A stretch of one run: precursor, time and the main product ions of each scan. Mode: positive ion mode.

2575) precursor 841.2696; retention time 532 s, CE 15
84.0803: 783; 86.0963: 838; 120.0807: 633; 129.1024: 999
136.0739: 471; 563.9065: 523; 693.3755: 431; 707.9946: 681
717.4265: 520; 762.7338: 693; 773.2264: 849; 775.0094: 633
784.6528: 465; 806.2408: 615; 814.6654: 494; 815.8391: 476
828.3077: 843; 830.3829: 709; 837.9723: 677; 838.3456: 569
838.3680: 451; 838.3892: 447

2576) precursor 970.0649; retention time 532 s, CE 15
86.0964: 394; 601.5836: 516; 627.6160: 522; 768.9210: 616
787.1094: 467; 831.8454: 413; 902.9931: 473; 908.7049: 468
924.8967: 669; 926.5881: 437; 931.3152: 616; 934.0986: 387
943.8230: 430; 947.2471: 980; 947.8322: 384; 958.8682: 535
960.2233: 999; 961.8698: 450; 962.1208: 485; 962.8590: 554
965.7906: 586; 967.6636: 885

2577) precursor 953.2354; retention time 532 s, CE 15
129.1022: 335; 756.0182: 999; 830.7451: 303; 876.2278: 354
880.4457: 398; 883.4588: 285; 898.3039: 408; 899.4632: 441
917.0934: 419; 929.3763: 925; 932.6931: 337; 932.8196: 279
933.6969: 279; 935.6693: 281; 941.5618: 440; 946.5756: 276
946.9692: 327; 948.7709: 471; 949.3229: 341; 949.7714: 384
953.2251: 394; 953.2427: 667

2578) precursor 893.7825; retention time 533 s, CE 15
120.0808: 882; 129.1028: 745; 136.0761: 764; 704.7360: 645
729.9588: 659; 762.3798: 640; 779.1158: 660; 810.5732: 999
827.4438: 738; 853.1042: 653; 854.7649: 853; 856.4526: 634
866.2702: 642; 880.6835: 875; 883.0837: 868; 884.6992: 832
886.4749: 855; 889.7948: 638; 890.5048: 822; 891.0156: 690
891.1185: 901; 891.8301: 749

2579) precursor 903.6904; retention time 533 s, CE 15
734.5010: 422; 748.3551: 420; 749.9528: 550; 759.0236: 359
769.0338: 446; 795.4352: 446; 807.5852: 505; 818.3362: 613
827.1473: 408; 839.0166: 366; 853.5022: 671; 862.7386: 525
876.7775: 999; 879.5276: 378; 883.1118: 374; 888.8328: 947
889.3843: 374; 892.6667: 355; 895.0401: 459; 897.6297: 401
897.9114: 500; 900.7832: 361

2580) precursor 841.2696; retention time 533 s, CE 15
70.0654: 561; 84.0806: 659; 86.0961: 753; 104.0513: 535
120.0804: 829; 129.1014: 906; 136.0753: 939; 520.2924: 506
717.4258: 574; 733.0663: 559; 741.3893: 567; 766.0449: 727
791.1898: 511; 804.1608: 521; 805.3336: 671; 812.0258: 620
822.1677: 702; 831.2648: 612; 832.7290: 678; 834.0067: 738
834.4773: 999; 836.0684: 668

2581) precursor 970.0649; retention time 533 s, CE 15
600.7236: 596; 632.0191: 415; 727.8940: 475; 773.1528: 479
841.4273: 392; 864.4664: 374; 891.0738: 913; 901.4376: 384
901.9459: 516; 909.1999: 412; 919.9520: 376; 925.1625: 378
931.7272: 387; 935.5508: 456; 936.0034: 505; 936.6055: 513
937.3747: 382; 940.4432: 535; 953.4293: 380; 965.6547: 534
967.9503: 999; 967.9894: 728

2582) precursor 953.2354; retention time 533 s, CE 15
86.0965: 585; 129.1011: 619; 725.0729: 611; 779.1678: 508
797.8867: 467; 811.0684: 575; 824.4941: 560; 867.0799: 477
872.6469: 480; 874.9792: 845; 898.6158: 480; 914.4396: 467
932.8433: 551; 939.5984: 520; 940.2645: 556; 941.8533: 543
942.1429: 571; 943.5879: 511; 946.1749: 467; 949.6750: 547
951.2504: 999; 953.2239: 981

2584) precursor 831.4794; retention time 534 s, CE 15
51.9148: 423; 58.9183: 349; 78.9843: 411; 81.8714: 458
86.0966: 399; 101.0786: 583; 114.9651: 835; 131.8484: 358
134.0858: 559; 190.0792: 327; 717.4708: 415; 722.7102: 999
729.2217: 375; 738.2644: 418; 768.1044: 537; 768.4097: 328
771.2245: 381; 780.5928: 792; 790.2639: 393; 803.2510: 425
804.1556: 823; 825.8687: 360

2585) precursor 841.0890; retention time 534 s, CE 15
84.0814: 999; 86.0967: 563; 105.1240: 533; 129.1018: 674
713.3027: 500; 713.6072: 559; 717.9864: 753; 718.4290: 530
729.6791: 632; 751.2768: 625; 760.3772: 729; 790.4245: 649
797.4331: 795; 812.5453: 581; 815.4191: 647; 816.4134: 526
820.5985: 616; 828.3516: 547; 828.6432: 691; 831.8887: 533
838.3817: 558; 839.0537: 573

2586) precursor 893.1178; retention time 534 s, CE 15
129.1016: 576; 136.0744: 436; 693.0634: 606; 710.9339: 464
751.7222: 437; 761.3617: 509; 815.3499: 474; 826.0107: 729
850.4261: 824; 851.3062: 715; 851.4261: 511; 856.3371: 512
865.2186: 504; 874.7391: 566; 878.0479: 631; 879.3199: 999
880.8336: 452; 882.8793: 825; 883.4510: 892; 886.1409: 514
888.4524: 549; 889.9578: 686

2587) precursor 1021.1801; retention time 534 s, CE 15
120.0805: 346; 803.0482: 348; 827.4081: 426; 830.4181: 467
842.4499: 415; 902.1395: 390; 912.0797: 458; 920.1038: 494
929.8013: 896; 953.4069: 664; 954.4483: 491; 962.4142: 541
985.1989: 418; 985.6295: 545; 996.8197: 505; 997.9121: 999
999.7302: 864; 1011.6832: 417; 1016.9500: 336; 1018.7389: 349
1019.3240: 755; 1019.5432: 360

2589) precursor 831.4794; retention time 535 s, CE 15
86.0972: 471; 120.0798: 582; 129.1013: 655; 136.0776: 511
616.6479: 396; 635.6177: 469; 696.9431: 645; 714.8745: 565
728.6826: 751; 728.9337: 408; 734.3029: 422; 773.7018: 559
774.5649: 405; 778.1523: 509; 778.5879: 559; 783.4262: 370
786.3109: 384; 794.2332: 389; 802.0620: 565; 808.7232: 410
821.4053: 431; 822.3217: 999

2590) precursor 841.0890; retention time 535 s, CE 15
86.0960: 414; 120.0802: 441; 129.1022: 999; 136.0766: 448
697.7763: 375; 709.7560: 430; 756.7372: 370; 786.4216: 392
804.0997: 403; 814.4662: 374; 818.4775: 380; 819.4024: 375
821.4636: 424; 822.1443: 954; 826.3009: 441; 831.2606: 432
832.6623: 396; 833.6678: 438; 835.7924: 493; 838.9483: 400
839.0794: 508; 839.3137: 488

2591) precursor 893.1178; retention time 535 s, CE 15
84.0804: 461; 86.0963: 571; 129.1025: 899; 717.4224: 756
742.4359: 568; 758.2571: 819; 780.0101: 506; 791.8258: 851
806.1509: 551; 820.5300: 613; 824.9956: 999; 866.2403: 482
870.9431: 533; 871.5167: 460; 877.1016: 491; 878.5797: 686
881.4863: 504; 883.3530: 623; 887.0282: 970; 890.0830: 951
890.2110: 532; 891.4057: 467

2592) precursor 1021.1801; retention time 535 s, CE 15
161.9364: 442; 735.8449: 432; 788.1107: 259; 880.4376: 297
892.8942: 492; 918.4915: 277; 943.1523: 440; 947.2349: 366
950.9366: 361; 955.5022: 449; 957.4474: 277; 979.6429: 374
982.7037: 347; 990.9587: 319; 1003.3308: 388; 1004.6246: 257
1006.5666: 588; 1012.4381: 250; 1013.9025: 286; 1014.9158: 237
1018.4376: 999; 1021.1744: 632

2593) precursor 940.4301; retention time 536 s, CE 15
705.1705: 559; 780.0007: 496; 781.2930: 560; 805.5966: 603
806.0905: 478; 823.9421: 452; 846.2552: 625; 849.9073: 427
861.5003: 607; 876.0241: 973; 880.7958: 463; 887.2274: 476
891.8206: 592; 898.0701: 664; 900.9912: 478; 915.1667: 475
919.7021: 435; 928.9341: 681; 933.8007: 450; 936.0291: 424
937.2743: 485; 937.8826: 999

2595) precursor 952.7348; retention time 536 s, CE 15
65.0227: 563; 81.9700: 520; 792.4788: 915; 813.1497: 542
819.4420: 552; 825.2532: 634; 835.4307: 585; 843.0731: 543
864.1401: 612; 877.8089: 630; 879.1145: 619; 904.3857: 512
908.8224: 530; 909.7127: 741; 909.8104: 999; 911.1591: 535
914.9656: 753; 919.6595: 600; 933.3362: 518; 936.3239: 662
940.5393: 668; 947.1597: 566

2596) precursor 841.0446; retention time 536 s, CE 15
84.0450: 461; 86.0963: 999; 120.0798: 486; 129.1013: 958
136.0743: 697; 674.9780: 767; 713.2162: 746; 729.6753: 557
757.9191: 578; 762.5159: 553; 781.8006: 670; 793.3101: 739
803.7776: 490; 810.1070: 889; 826.3637: 476; 827.4338: 734
829.0125: 535; 830.1414: 478; 837.2567: 674; 838.7115: 488
839.3754: 469; 839.4745: 493

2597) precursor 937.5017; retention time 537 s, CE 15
120.0811: 426; 712.3969: 383; 726.6879: 526; 742.6622: 464
761.8888: 949; 790.5309: 401; 804.5985: 447; 862.5527: 550
862.7372: 389; 870.8549: 752; 882.6324: 501; 886.2731: 573
898.6177: 550; 907.0040: 585; 908.6586: 532; 909.5332: 452
910.3729: 744; 916.1959: 379; 931.2327: 999; 931.8207: 799
933.0753: 573; 935.6502: 657

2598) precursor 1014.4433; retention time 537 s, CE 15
662.8018: 496; 698.5495: 372; 774.7357: 485; 778.1461: 373
830.9263: 772; 852.5394: 891; 903.0889: 640; 904.6462: 370
918.8577: 461; 920.9256: 377; 927.5275: 999; 945.3721: 904
963.0513: 566; 971.1790: 380; 979.9306: 559; 989.8567: 375
995.7587: 393; 999.8424: 435; 1005.7347: 438; 1009.8228: 541
1009.8765: 542; 1011.1340: 549

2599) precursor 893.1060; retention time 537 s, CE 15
86.0965: 677; 120.0802: 823; 129.1029: 899; 575.3632: 383
741.8383: 436; 779.3882: 577; 796.7415: 946; 806.4189: 433
821.2523: 396; 828.7481: 542; 844.4424: 540; 859.5532: 543
867.4581: 999; 873.8541: 840; 879.6149: 417; 881.2160: 619
881.4042: 567; 882.1829: 506; 883.0144: 504; 884.4224: 919
886.5466: 913; 888.0391: 560

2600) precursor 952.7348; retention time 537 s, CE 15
86.0961: 596; 120.0805: 665; 676.3627: 538; 732.1446: 430
815.8900: 838; 824.4933: 506; 835.1700: 444; 880.7435: 459
904.4462: 424; 914.8170: 470; 923.0157: 554; 926.8011: 835
927.2406: 461; 933.6580: 842; 936.4388: 657; 940.4177: 441
944.2715: 457; 946.7852: 431; 948.3510: 561; 949.1226: 572
950.9019: 999; 951.1190: 558

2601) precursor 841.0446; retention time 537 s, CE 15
84.0810: 524; 86.0961: 524; 129.1023: 999; 136.0758: 496
381.2021: 759; 668.8671: 389; 699.3915: 553; 742.5787: 579
754.4301: 412; 778.8002: 447; 798.4637: 600; 805.5676: 376
809.5735: 441; 810.5850: 406; 811.0033: 445; 811.5818: 459
818.4180: 617; 824.4906: 526; 828.6221: 590; 830.3815: 785
833.7640: 537; 834.2307: 384

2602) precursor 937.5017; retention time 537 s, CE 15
710.3452: 290; 817.2440: 283; 833.1020: 268; 838.4894: 999
853.1393: 284; 855.9039: 504; 863.1170: 623; 875.2745: 799
886.4272: 288; 888.9052: 320; 889.2796: 591; 898.6200: 288
898.7592: 615; 900.1711: 356; 904.0424: 320; 905.2681: 324
916.8975: 275; 926.0537: 270; 927.2593: 372; 935.2708: 331
935.5759: 539; 935.6624: 558

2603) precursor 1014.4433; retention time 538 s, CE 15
805.4334: 436; 812.1394: 354; 819.9016: 512; 828.9807: 346
859.9495: 460; 884.4005: 570; 900.8260: 353; 906.2058: 440
907.1952: 635; 916.6235: 413; 937.8216: 382; 946.6165: 999
958.4702: 394; 959.0995: 343; 964.8655: 592; 964.9767: 444
987.3451: 437; 993.2001: 399; 993.3824: 380; 993.7704: 939
995.5349: 776; 1006.9808: 840

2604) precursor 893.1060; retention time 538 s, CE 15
86.0959: 643; 120.0806: 508; 129.1010: 628; 666.4600: 402
785.8010: 484; 797.3316: 534; 805.3275: 534; 817.4486: 520
824.9958: 445; 844.6544: 396; 847.4058: 604; 851.4388: 608
876.9604: 388; 882.8991: 435; 884.3168: 999; 885.1622: 495
885.2359: 410; 885.7508: 401; 887.7134: 439; 889.6252: 556
890.1754: 398; 891.4634: 670

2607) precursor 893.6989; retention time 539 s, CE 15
86.0960: 516; 120.0808: 999; 129.1025: 755; 187.9887: 905
661.5657: 461; 717.9322: 509; 723.6863: 710; 732.0964: 400
755.9178: 463; 772.8459: 470; 815.0699: 648; 845.6792: 399
854.1548: 434; 861.8536: 480; 866.1131: 424; 875.0827: 592
877.1332: 441; 879.9758: 696; 882.9446: 500; 883.3257: 561
885.8312: 469; 891.4609: 410

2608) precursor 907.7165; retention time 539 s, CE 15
129.1016: 507; 739.7822: 503; 775.5180: 761; 795.7990: 928
810.4807: 561; 817.1063: 678; 828.8169: 522; 831.0147: 526
838.6000: 999; 846.4933: 534; 851.4516: 501; 860.1678: 632
863.4545: 480; 872.7394: 661; 873.9128: 519; 874.0488: 551
888.0641: 599; 890.3490: 590; 895.4679: 584; 897.0551: 968
903.3893: 482; 905.8900: 621

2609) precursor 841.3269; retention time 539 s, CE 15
84.0802: 893; 86.0953: 479; 120.0806: 962; 129.1023: 999
136.0757: 514; 616.3518: 895; 695.4120: 646; 699.7193: 468
755.8342: 823; 756.5284: 592; 759.2825: 812; 783.2592: 711
789.6503: 588; 807.3853: 634; 811.4525: 620; 819.8320: 462
822.0858: 592; 828.1544: 592; 830.2453: 542; 832.1257: 762
838.6325: 542; 839.4029: 516

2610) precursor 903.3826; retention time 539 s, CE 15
70.0653: 574; 129.1014: 577; 289.7358: 605; 575.7360: 376
667.3972: 499; 691.3297: 999; 780.7944: 436; 782.5096: 606
784.6212: 556; 817.2524: 586; 822.6021: 593; 833.5174: 440
861.6195: 412; 863.4902: 431; 867.6012: 436; 879.4402: 390
879.7845: 523; 887.3624: 436; 888.2844: 880; 900.6959: 490
901.4142: 451; 901.8254: 562

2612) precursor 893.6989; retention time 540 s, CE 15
84.0812: 676; 86.0962: 714; 129.1012: 841; 136.0761: 583
717.4218: 671; 725.0482: 646; 744.6047: 700; 796.8193: 539
821.7034: 850; 824.4893: 811; 839.5040: 800; 858.1533: 514
859.7250: 586; 865.4921: 999; 876.8487: 746; 881.3199: 490
882.0529: 588; 885.2780: 528; 885.8615: 853; 886.2606: 599
887.1267: 530; 888.4427: 541

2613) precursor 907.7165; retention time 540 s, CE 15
84.0803: 299; 120.0806: 423; 129.1016: 342; 692.9845: 323
703.8895: 303; 741.1746: 316; 806.5220: 383; 815.1511: 502
815.4243: 288; 825.5235: 303; 836.5881: 374; 837.1674: 259
863.6754: 860; 878.1230: 486; 883.3334: 288; 887.9947: 313
891.2532: 256; 892.1761: 541; 893.7888: 264; 895.7816: 999
901.0504: 451; 905.9052: 292

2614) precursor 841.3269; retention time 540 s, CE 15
84.0452: 425; 84.0807: 605; 86.0961: 379; 120.0809: 999
129.1017: 750; 699.0558: 381; 699.3860: 346; 717.4180: 403
754.6036: 448; 763.9572: 422; 764.8662: 779; 793.2032: 507
794.7440: 411; 800.9516: 636; 811.3735: 389; 812.2393: 380
823.4335: 660; 824.9998: 456; 832.1869: 669; 832.4928: 420
839.3774: 394; 839.4944: 401

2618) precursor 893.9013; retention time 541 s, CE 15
86.0967: 489; 120.0804: 465; 129.1029: 400; 136.0742: 458
692.4207: 570; 790.8038: 705; 800.4249: 433; 801.2523: 686
824.9951: 588; 829.1946: 420; 834.8591: 474; 853.3359: 490
860.1453: 431; 860.6475: 551; 864.1325: 658; 867.0506: 485
868.2930: 585; 869.5311: 999; 870.9365: 412; 881.3524: 394
891.8406: 620; 892.3139: 397

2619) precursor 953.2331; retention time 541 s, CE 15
175.2182: 275; 729.8466: 573; 737.6223: 289; 791.3116: 360
812.3326: 339; 865.8872: 276; 876.6107: 296; 893.8340: 274
902.9604: 291; 905.2673: 500; 925.5587: 383; 926.4891: 384
926.5563: 329; 931.4857: 455; 933.1353: 297; 939.7678: 262
941.0841: 268; 942.2925: 293; 949.0620: 302; 949.2476: 999
951.4235: 770; 951.6481: 272

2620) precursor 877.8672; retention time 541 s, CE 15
731.4229: 614; 748.5883: 484; 754.4601: 999; 759.2882: 970
784.6180: 555; 787.9019: 679; 789.8677: 502; 800.8678: 638
810.2049: 735; 812.9931: 558; 818.2764: 808; 821.9238: 699
827.4789: 650; 843.5038: 517; 844.6526: 692; 851.4138: 674
855.1055: 487; 856.8644: 483; 867.1617: 560; 874.1844: 592
875.7031: 953; 876.1371: 495

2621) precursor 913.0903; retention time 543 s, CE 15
120.0818: 449; 765.9410: 517; 781.7352: 608; 787.0548: 487
834.7927: 506; 843.7055: 571; 857.0093: 445; 864.4748: 449
869.9440: 544; 871.4529: 686; 878.5257: 565; 879.7347: 719
881.8055: 999; 882.4450: 524; 884.0150: 958; 888.1054: 434
889.5992: 490; 894.2337: 447; 901.9979: 613; 905.0304: 426
905.9581: 473; 908.7222: 472

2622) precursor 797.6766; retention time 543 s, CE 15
72.0809: 558; 86.0988: 530; 110.0713: 620; 136.0756: 924
684.3461: 705; 690.6799: 757; 698.5471: 513; 713.1260: 607
724.6702: 649; 725.9667: 769; 728.8989: 594; 730.7183: 616
733.2280: 547; 744.9811: 547; 756.1255: 974; 764.1490: 999
780.7990: 924; 783.8126: 556; 784.5906: 598; 784.9468: 526
785.0692: 509; 791.2849: 513

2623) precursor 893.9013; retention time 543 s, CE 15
84.0805: 466; 86.0964: 479; 120.0814: 635; 129.1011: 722
700.3884: 424; 717.9294: 459; 765.8905: 510; 782.7561: 802
812.2895: 414; 838.4117: 599; 852.9639: 537; 855.3745: 500
855.9481: 448; 856.8588: 718; 864.9680: 454; 876.7781: 442
885.8528: 665; 886.9824: 662; 887.7881: 484; 890.3819: 563
892.2936: 516; 893.9008: 999

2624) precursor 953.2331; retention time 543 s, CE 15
717.4282: 393; 824.4952: 498; 876.1265: 524; 887.8268: 640
895.9405: 342; 896.1758: 342; 899.4635: 356; 907.8928: 483
908.6201: 476; 913.1888: 361; 937.5842: 380; 938.6268: 405
939.1019: 499; 939.6581: 379; 944.5838: 863; 946.0794: 410
948.0045: 350; 948.7028: 510; 950.0096: 707; 950.0278: 370
950.8848: 510; 953.2290: 999

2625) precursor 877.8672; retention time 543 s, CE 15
86.0963: 451; 654.5132: 401; 700.0229: 377; 767.5209: 568
775.7475: 377; 779.9213: 379; 781.3810: 677; 789.1775: 451
802.3159: 577; 804.8521: 502; 813.2071: 467; 813.9557: 394
814.3946: 490; 824.4761: 492; 844.3135: 382; 845.7726: 404
865.0090: 442; 866.0118: 508; 866.4333: 999; 875.5625: 687
876.2230: 458; 877.8583: 549

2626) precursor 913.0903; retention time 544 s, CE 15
129.1011: 329; 183.1481: 325; 681.4105: 436; 719.6184: 451
784.5828: 329; 789.5767: 314; 810.4411: 564; 811.4019: 539
842.7651: 412; 849.0146: 291; 850.6901: 291; 853.3217: 322
868.6419: 387; 870.0084: 999; 872.6031: 434; 877.7043: 364
896.3043: 598; 898.2293: 352; 899.4044: 836; 902.9363: 355
909.3656: 598; 909.9881: 404

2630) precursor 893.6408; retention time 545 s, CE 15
84.0804: 466; 120.0802: 373; 129.1011: 610; 775.2097: 338
825.5078: 407; 831.5431: 793; 832.5215: 459; 832.9243: 325
841.0573: 375; 842.2648: 419; 843.0137: 324; 870.5628: 363
870.9429: 942; 876.6961: 690; 878.6097: 671; 881.9434: 491
882.0753: 999; 883.0307: 440; 886.8026: 394; 889.1885: 379
890.8577: 507; 891.4324: 393

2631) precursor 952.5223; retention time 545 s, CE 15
164.9663: 688; 214.0341: 607; 637.7823: 705; 778.2103: 506
800.5599: 549; 824.9953: 483; 847.7870: 628; 859.6088: 702
878.5906: 576; 917.0040: 619; 922.0829: 551; 927.2271: 775
931.0753: 495; 935.5919: 822; 941.0168: 793; 942.2926: 515
943.1099: 712; 944.1441: 548; 947.2734: 999; 948.7715: 747
950.8070: 605; 950.8252: 498

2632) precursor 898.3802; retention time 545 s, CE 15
86.0959: 432; 129.1032: 480; 692.5397: 453; 810.4338: 710
814.9343: 576; 818.6533: 403; 829.8560: 399; 830.3671: 398
836.3257: 495; 861.1988: 448; 869.8104: 506; 870.9648: 522
871.5902: 527; 877.3053: 999; 884.8263: 739; 886.7911: 563
887.2083: 591; 891.4122: 751; 892.3039: 385; 892.9101: 551
893.9549: 508; 896.0518: 551

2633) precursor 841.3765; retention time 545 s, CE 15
84.0798: 488; 86.0965: 351; 120.0804: 634; 129.1008: 928
665.7083: 592; 719.2467: 342; 724.0450: 489; 752.0967: 469
757.1395: 367; 775.9166: 392; 803.1098: 353; 817.0422: 475
819.5316: 327; 829.4277: 999; 831.6725: 339; 832.0860: 701
832.2501: 371; 836.0428: 427; 838.1368: 857; 839.1371: 472
839.5550: 495; 839.8081: 500

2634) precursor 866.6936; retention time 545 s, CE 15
136.0742: 450; 698.0792: 526; 745.5256: 634; 774.0793: 999
777.2724: 390; 788.9231: 872; 796.5383: 377; 802.9188: 481
809.7248: 388; 809.7684: 523; 815.4764: 512; 820.7360: 517
821.4748: 396; 823.7220: 377; 828.3180: 645; 831.5244: 425
841.9757: 496; 846.4217: 744; 848.7115: 447; 850.4526: 507
856.7662: 673; 862.9244: 444

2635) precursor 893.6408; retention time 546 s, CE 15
84.0808: 523; 86.0962: 493; 120.0809: 484; 129.1026: 708
734.0843: 561; 774.2032: 460; 789.8724: 639; 800.0085: 542
814.1478: 506; 838.4207: 419; 863.0470: 999; 870.8828: 822
874.5012: 751; 878.6422: 420; 879.8878: 604; 880.9126: 646
888.3350: 437; 888.4265: 447; 889.8300: 537; 890.8316: 438
891.8446: 437; 892.0452: 454

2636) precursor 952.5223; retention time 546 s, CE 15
129.1017: 591; 809.4509: 439; 834.8182: 608; 834.9041: 400
854.5936: 348; 862.5271: 418; 888.1525: 388; 890.8332: 393
894.7304: 449; 902.1924: 489; 905.2802: 368; 908.5848: 372
922.3545: 439; 923.3683: 379; 924.5377: 598; 925.9470: 544
930.6417: 764; 934.5648: 352; 941.6018: 410; 945.4891: 546
948.9728: 396; 950.8314: 999

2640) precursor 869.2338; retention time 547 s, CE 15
70.0647: 480; 110.0708: 812; 136.0758: 772; 525.0795: 518
708.2778: 481; 747.2313: 518; 779.2257: 467; 784.8243: 582
827.4147: 699; 840.6560: 704; 842.7549: 498; 848.5780: 518
850.7195: 518; 851.4265: 776; 853.8132: 654; 855.9860: 484
857.4645: 582; 861.7951: 712; 863.7217: 939; 864.4313: 715
864.5517: 685; 867.3221: 999

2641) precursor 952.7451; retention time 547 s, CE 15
789.1326: 851; 790.8116: 715; 821.9570: 673; 824.4888: 825
824.9927: 683; 836.6673: 986; 843.7593: 673; 847.2397: 851
852.2562: 697; 853.7811: 703; 872.1771: 675; 901.9300: 728
906.1858: 966; 917.4506: 842; 921.8880: 661; 925.8634: 758
931.4286: 666; 938.7473: 999; 941.6327: 794; 943.4338: 659
948.3985: 661; 949.8298: 691

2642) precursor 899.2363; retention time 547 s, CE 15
86.0973: 465; 129.1013: 449; 136.0746: 551; 372.4434: 669
790.5034: 600; 817.8466: 439; 818.0217: 486; 820.1117: 494
823.3123: 682; 827.1446: 891; 827.5097: 555; 840.8909: 722
841.2534: 440; 846.1846: 667; 852.9203: 641; 869.8907: 688
875.3487: 688; 875.9200: 818; 891.9422: 641; 892.4133: 999
895.0091: 434; 897.0007: 596

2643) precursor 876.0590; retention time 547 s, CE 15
113.9488: 555; 120.0803: 405; 722.3682: 320; 726.9496: 621
746.2891: 509; 756.6611: 362; 772.4073: 332; 776.9700: 520
791.7696: 360; 793.4136: 380; 808.7183: 999; 812.9246: 443
827.3871: 537; 834.0074: 329; 834.0360: 404; 834.6045: 884
844.4666: 386; 856.6121: 320; 861.2245: 370; 866.1577: 412
867.7808: 354; 873.6738: 944

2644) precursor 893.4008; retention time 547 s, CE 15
84.0443: 539; 86.0958: 474; 129.1024: 378; 136.0749: 581
670.4608: 416; 830.6305: 530; 835.0141: 782; 841.9650: 394
846.2019: 778; 852.6750: 473; 864.8392: 495; 872.9540: 627
873.0218: 373; 873.0817: 466; 875.9652: 500; 878.0519: 855
881.9107: 475; 882.3312: 379; 883.3934: 423; 888.3908: 413
889.8208: 442; 890.4702: 999

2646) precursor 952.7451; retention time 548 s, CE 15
86.0956: 385; 717.4258: 424; 777.1993: 424; 790.8792: 556
808.8401: 423; 812.4013: 802; 815.6425: 857; 917.0709: 533
920.6188: 864; 924.2974: 390; 926.9319: 384; 929.9936: 485
933.0170: 487; 935.3218: 498; 936.7526: 483; 936.9667: 406
941.5370: 600; 945.6780: 382; 948.3042: 999; 949.2032: 611
950.9904: 390; 951.2427: 417

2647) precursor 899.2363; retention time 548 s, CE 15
84.0812: 562; 86.0966: 461; 136.0757: 574; 392.8333: 847
742.2700: 523; 761.2109: 648; 762.2669: 545; 785.6038: 584
794.5231: 860; 810.8401: 532; 844.5208: 630; 848.2980: 999
851.7834: 697; 861.8586: 465; 874.1198: 635; 878.9990: 870
881.9952: 505; 883.9434: 811; 885.8483: 463; 894.1815: 467
897.1051: 503; 897.1640: 456

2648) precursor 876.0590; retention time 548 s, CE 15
129.1006: 447; 136.0762: 622; 695.0621: 437; 706.6113: 393
743.4725: 470; 779.9990: 402; 785.9309: 575; 791.6969: 742
805.7042: 377; 806.0906: 473; 824.7407: 415; 827.3350: 517
828.9620: 486; 829.5183: 720; 834.4493: 413; 840.6988: 451
841.8349: 842; 842.8129: 486; 850.4131: 628; 851.1235: 380
860.2361: 902; 874.4232: 999

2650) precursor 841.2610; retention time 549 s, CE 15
51.9502: 353; 63.0839: 330; 64.0290: 457; 65.9046: 467
67.0780: 365; 82.8836: 532; 86.0962: 351; 88.9191: 357
94.8675: 400; 120.0821: 427; 129.1033: 458; 140.9932: 358
451.8712: 415; 686.3033: 611; 755.0312: 325; 817.3801: 491
826.0312: 533; 831.9856: 332; 833.8839: 357; 834.8750: 407
838.0099: 999; 839.4788: 369

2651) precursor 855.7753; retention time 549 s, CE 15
129.1022: 641; 136.0745: 539; 706.8320: 624; 745.4062: 577
773.2137: 557; 776.9731: 428; 794.8541: 626; 795.8202: 574
801.9608: 827; 803.9412: 497; 804.9111: 885; 812.5320: 999
812.8665: 561; 824.0941: 579; 833.1280: 962; 833.8525: 827
834.1392: 586; 835.2686: 564; 851.3589: 552; 851.7514: 430
852.1253: 507; 853.8887: 467

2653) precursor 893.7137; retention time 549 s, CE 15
120.0800: 468; 129.1016: 419; 631.2648: 405; 699.3835: 426
726.8915: 496; 802.7755: 441; 809.5925: 459; 835.1315: 410
839.2069: 999; 844.5701: 448; 863.4766: 413; 863.6506: 475
871.9355: 421; 881.8428: 599; 883.2761: 615; 885.0235: 610
885.5157: 488; 890.6616: 404; 890.9323: 444; 891.9287: 464
892.0390: 823; 893.7067: 401

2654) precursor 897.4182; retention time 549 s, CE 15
120.0808: 420; 744.4203: 382; 766.8569: 885; 775.8255: 473
777.5173: 657; 803.9158: 369; 830.4579: 632; 844.5114: 685
848.6781: 403; 852.0450: 636; 864.1519: 357; 869.4973: 999
873.4581: 464; 874.6302: 406; 878.3266: 450; 882.3220: 334
891.7897: 564; 892.3785: 454; 892.9587: 400; 893.9110: 342
894.2700: 488; 895.9077: 361

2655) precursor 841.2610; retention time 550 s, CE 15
86.0967: 615; 129.1008: 760; 136.0762: 579; 682.1538: 532
684.5046: 502; 728.8387: 524; 743.4414: 850; 750.7306: 670
805.2778: 601; 805.9973: 999; 814.4966: 791; 818.0549: 666
824.3880: 506; 832.5545: 631; 833.7299: 581; 836.8259: 832
837.7723: 497; 838.0772: 556; 838.8061: 906; 839.1900: 556
839.2606: 736; 839.3243: 756

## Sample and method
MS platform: Waters SYNAPT G2-S
